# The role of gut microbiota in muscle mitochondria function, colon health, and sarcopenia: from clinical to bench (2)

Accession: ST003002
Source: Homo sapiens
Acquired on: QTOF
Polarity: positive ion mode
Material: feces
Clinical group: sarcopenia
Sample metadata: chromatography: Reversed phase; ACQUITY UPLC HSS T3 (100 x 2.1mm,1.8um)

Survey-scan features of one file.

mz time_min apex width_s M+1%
185.129 2.27 2.2e3 2 -
162.055 2.28 1.2e4 3 8
208.060 2.28 7.2e3 3 10
246.008 2.28 1.5e3 4 -
190.050 2.28 1.4e3 3 -
187.145 2.29 6.2e4 3 6
209.126 2.29 1.7e4 3 -
145.134 2.29 1.1e4 3 8
86.097 2.29 4.6e3 3 -
128.107 2.29 3.7e3 3 -
283.165 2.29 1.3e3 3 -
275.110 2.31 2.0e3 3 -
267.171 2.34 8.0e5 5 12
250.144 2.34 2.6e4 4 11
72.081 2.34 4.9e3 6 -
289.152 2.34 2.4e3 4 16
137.060 2.35 1.0e4 5 8
237.160 2.35 2.2e3 5 19
210.129 2.36 4.6e3 3 11
192.095 2.36 3.9e3 3 -
322.201 2.36 1.9e3 3 -
193.102 2.37 2.4e3 3 -
188.070 2.39 4.7e3 3 9
205.097 2.39 2.6e3 3 17
277.105 2.39 2.2e3 3 -
261.131 2.39 2.9e4 2 6
239.149 2.39 1.7e4 2 9
256.175 2.39 2.1e3 3 -
231.170 2.40 1.5e3 4 -
200.047 2.44 1.1e4 3 10
154.042 2.44 7.6e3 3 7
181.072 2.48 2.5e3 3 -
187.181 2.50 5.2e4 3 8
350.233 2.50 7.9e3 3 19
86.097 2.50 3.6e3 3 -
170.154 2.50 1.5e3 3 -
466.160 2.51 1.7e3 4 25
329.328 2.53 2.4e4 4 13
265.155 2.57 1.5e3 5 23
350.233 2.61 7.4e3 3 18
245.186 2.62 2.7e3 3 18
319.136 2.62 2.3e3 3 -
295.165 2.63 1.6e3 4 -
305.157 2.67 3.0e4 2 9
300.202 2.67 1.6e4 2 10
283.175 2.67 1.2e4 2 11
321.131 2.67 2.4e3 3 -
319.151 2.68 3.2e3 4 19
201.160 2.72 1.5e4 3 7
223.142 2.72 3.4e3 3 13
254.139 2.72 2.0e3 3 -
145.134 2.72 1.8e3 3 -
215.082 2.73 2.3e3 4 -
244.133 2.75 1.8e3 4 23
323.208 2.76 1.6e3 4 -
114.091 2.77 4.1e3 3 -
245.186 2.77 3.7e3 3 17
265.155 2.78 1.4e4 3 11
177.054 2.78 2.7e3 3 15
201.160 2.81 5.4e3 3 11
223.142 2.81 1.7e3 3 -
136.062 2.81 1.3e3 4 -
298.097 2.82 7.3e3 3 13
196.097 2.83 7.4e3 3 8
295.165 2.85 6.9e3 3 15
130.159 2.85 1.9e3 4 -
317.147 2.85 1.3e3 3 -
307.176 2.88 2.8e3 3 17
344.228 2.89 2.1e4 2 11
349.183 2.89 1.3e4 2 10
327.201 2.89 4.1e3 3 14
365.156 2.89 1.8e3 3 -
292.166 2.90 1.6e3 4 22
331.165 2.93 2.1e3 3 21
234.112 2.94 1.5e3 3 -
187.180 2.95 2.7e3 3 -
195.088 2.99 4.4e3 2 10
245.186 3.00 1.9e3 3 -
433.204 3.02 2.1e3 3 24
428.248 3.02 1.7e3 3 22
110.065 3.04 1.6e4 3 7
185.097 3.04 3.6e3 2 9
82.071 3.04 2.8e3 3 -
223.044 3.04 1.5e3 3 -
221.165 3.07 3.2e3 3 15
229.097 3.07 1.9e3 3 15
472.208 3.07 1.3e3 4 28
388.254 3.08 1.9e4 2 12
393.210 3.08 1.0e4 2 12
231.113 3.08 7.6e3 3 14
371.228 3.08 1.8e3 3 -
185.108 3.08 3.9e3 3 14
255.243 3.08 3.5e3 3 14
158.096 3.08 3.4e3 4 13
409.183 3.08 1.4e3 2 -
272.270 3.09 4.8e4 3 10
275.139 3.09 3.5e3 3 18
127.007 3.09 1.9e3 3 -
128.125 3.09 1.5e3 4 -
225.111 3.12 1.5e3 22 -
183.095 3.17 1.9e3 12 17
477.230 3.18 6.4e3 3 17
472.274 3.18 6.2e3 2 20
432.280 3.24 2.2e4 2 14
437.235 3.24 9.1e3 2 14
453.209 3.24 1.5e3 2 -
332.161 3.24 1.4e3 3 -
215.175 3.25 2.1e3 3 -
269.175 3.25 1.7e3 3 -
371.339 3.26 7.2e4 3 14
177.660 3.26 1.3e3 4 -
274.144 3.27 3.5e3 4 15
167.106 3.27 1.5e3 24 -
101.950 3.27 2.6e3 117 -
235.182 3.32 9.3e5 5 13
86.097 3.32 4.3e4 5 4
257.163 3.32 4.9e3 3 13
516.301 3.33 1.1e4 3 17
521.256 3.33 1.1e4 2 20
282.133 3.36 8.8e3 2 10
309.181 3.36 5.0e3 2 13
304.116 3.36 3.2e3 3 14
331.162 3.36 1.9e3 3 -
497.235 3.38 1.6e3 2 -
476.306 3.39 2.9e4 2 13
481.261 3.39 1.0e4 2 18
183.093 3.43 1.8e3 4 -
560.327 3.47 2.3e4 3 18
565.283 3.47 1.4e4 3 17
272.270 3.47 1.9e3 4 17
507.255 3.48 1.3e3 3 29
520.333 3.52 3.7e4 3 16
525.287 3.52 1.1e4 2 17
227.128 3.52 3.1e3 6 12
541.261 3.52 1.8e3 3 25
249.110 3.52 2.3e3 5 18
267.120 3.53 1.8e3 3 -
180.978 3.53 1.8e3 98 -
209.118 3.54 2.6e3 6 -
323.159 3.57 1.6e3 3 -
604.353 3.58 3.0e4 3 17
609.308 3.58 1.3e4 3 18
625.281 3.58 1.4e3 3 29
585.287 3.62 1.8e3 2 25
564.359 3.63 4.0e4 2 16
569.314 3.63 1.2e4 2 17
200.598 3.66 1.4e3 4 38
188.128 3.67 1.4e3 4 -
170.117 3.67 2.7e3 4 -
323.159 3.67 1.4e3 3 26
648.380 3.69 2.7e4 2 18
653.334 3.69 1.1e4 3 21
211.133 3.70 1.3e3 7 -
608.385 3.73 3.2e4 2 18
613.340 3.73 9.5e3 2 18
629.313 3.73 1.4e3 3 -
256.964 3.77 1.5e3 98 -
692.405 3.78 1.9e4 2 20
697.360 3.78 7.3e3 2 21
652.411 3.82 1.9e4 2 20
657.365 3.82 5.6e3 2 25
474.290 3.82 1.5e3 4 42
476.768 3.82 1.5e3 4 36
736.431 3.87 1.0e4 2 26
741.386 3.87 3.7e3 3 29
269.143 3.88 2.5e3 3 -
291.125 3.88 2.1e3 3 -
241.146 3.88 1.7e3 7 -
496.304 3.89 2.7e3 4 46
498.782 3.89 2.2e3 4 47
235.107 3.90 3.2e3 3 -
257.090 3.90 2.3e3 3 -
696.436 3.91 9.0e3 2 22
701.391 3.91 2.9e3 3 27
298.126 3.94 5.1e3 2 -
276.144 3.94 3.4e3 3 19
339.191 3.94 3.3e3 2 17
205.017 3.94 2.5e3 4 -
202.107 3.94 2.1e3 3 -
237.110 3.94 1.4e3 7 -
325.175 3.95 5.2e3 3 17
520.794 3.95 4.2e3 3 44
347.157 3.95 3.2e3 2 17
780.456 3.95 3.0e3 3 35
401.724 3.95 2.3e3 2 33
523.272 3.95 2.2e3 3 46
785.411 3.95 1.9e3 2 38
399.247 3.95 1.7e3 2 39
239.126 3.95 1.5e3 28 -
404.202 3.95 1.3e3 2 -
518.317 3.96 2.7e3 5 58
181.123 3.96 1.3e3 37 -
740.462 3.99 4.3e3 2 26
745.417 4.00 1.3e3 2 -
540.330 4.01 6.0e3 4 49
545.285 4.01 1.4e3 4 45
542.808 4.01 5.3e3 4 45
369.131 4.01 1.9e3 3 26
824.482 4.02 2.0e3 2 35
562.343 4.06 8.3e3 4 50
